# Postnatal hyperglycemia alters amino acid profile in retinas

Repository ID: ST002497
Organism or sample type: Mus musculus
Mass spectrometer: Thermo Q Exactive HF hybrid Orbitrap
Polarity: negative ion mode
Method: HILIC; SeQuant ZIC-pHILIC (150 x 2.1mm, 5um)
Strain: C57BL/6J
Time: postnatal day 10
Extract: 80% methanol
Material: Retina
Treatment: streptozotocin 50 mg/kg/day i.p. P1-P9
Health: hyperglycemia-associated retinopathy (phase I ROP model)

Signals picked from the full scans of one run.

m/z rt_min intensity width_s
108.055 6.98 3.4e4 14
87.044 6.98 3.1e4 5
373.003 6.98 2.9e4 13
134.022 6.98 2.1e4 18
123.066 6.98 2.1e4 26
221.019 6.98 2.0e4 14
219.013 7.00 9.4e4 23
357.058 7.00 6.1e4 14
115.020 7.00 5.6e4 19
308.996 7.00 5.1e4 18
170.996 7.00 4.8e4 37
90.029 7.00 4.1e4 13
121.028 7.00 3.7e4 38
223.963 7.00 3.1e4 17
112.039 7.00 3.0e4 26
258.921 7.00 2.5e4 24
309.025 7.00 2.4e4 17
201.041 7.00 1.8e4 14
107.024 7.03 5.6e4 25
117.019 7.03 5.0e4 9
210.078 7.03 4.3e4 26
192.997 7.03 3.7e4 19
173.046 7.03 3.2e4 26
252.100 7.03 3.1e4 25
329.037 7.03 2.7e4 13
461.770 7.03 2.7e4 20
294.049 7.03 2.1e4 13
115.443 7.03 2.0e4 23
226.269 7.03 2.0e4 14
172.986 7.03 1.9e4 14
235.170 7.03 1.6e4 232
114.023 7.03 1.6e4 10
189.057 7.05 1.4e5 14
287.989 7.05 1.1e5 14
179.055 7.05 4.7e4 13
289.985 7.05 4.5e4 15
336.898 7.05 4.0e4 24
89.254 7.05 3.6e4 18
88.792 7.05 3.5e4 15
473.200 7.05 3.4e4 19
905.068 7.05 2.4e4 11
504.140 7.05 2.2e4 13
187.087 7.05 2.1e4 14
186.998 7.05 2.1e4 23
157.130 7.05 2.0e4 25
89.256 7.05 1.8e4 11
238.127 7.05 1.8e4 23
72.992 7.05 1.7e4 16
223.039 7.07 1.4e5 16
270.975 7.07 1.2e5 14
71.013 7.07 1.2e5 16
269.979 7.07 3.3e4 11
473.054 7.07 3.2e4 11
905.056 7.07 2.9e4 20
133.030 7.07 2.8e4 16
353.541 7.07 2.5e4 18
147.029 7.07 2.5e4 11
298.024 7.07 2.5e4 10
247.044 7.07 2.4e4 10
324.074 7.07 2.3e4 25
226.267 7.07 2.1e4 18
190.988 7.07 2.0e4 14
337.015 7.09 9.2e4 13
204.087 7.09 8.0e4 17
90.011 7.09 4.3e4 18
290.983 7.09 3.7e4 9
174.954 7.09 3.7e4 11
88.386 7.09 2.2e4 18
377.008 7.09 2.1e4 9
194.905 7.09 2.0e4 21
278.070 7.09 2.0e4 18
100.563 7.09 1.8e4 22
133.886 7.09 1.8e4 14
240.995 7.09 1.7e4 15
129.018 7.11 9.6e4 40
235.082 7.11 7.7e4 15
222.857 7.11 5.2e4 14
88.793 7.11 4.4e4 7
158.046 7.11 4.4e4 9
211.008 7.11 3.6e4 16
166.061 7.11 3.2e4 27
228.088 7.11 3.1e4 26
186.995 7.11 3.0e4 18
366.963 7.11 2.7e4 11
188.060 7.11 2.7e4 15
628.517 7.11 2.6e4 20
218.104 7.11 2.6e4 24
330.978 7.11 2.5e4 13
187.073 7.11 2.3e4 18
88.791 7.11 2.2e4 18
205.034 7.11 2.1e4 8
220.008 7.13 1.2e5 13
89.053 7.13 9.6e4 13
232.924 7.13 5.7e4 11
89.084 7.13 5.7e4 6
236.998 7.13 5.5e4 10
173.956 7.13 4.6e4 14
94.996 7.13 3.8e4 39
124.000 7.13 3.5e4 23
267.110 7.13 3.0e4 14
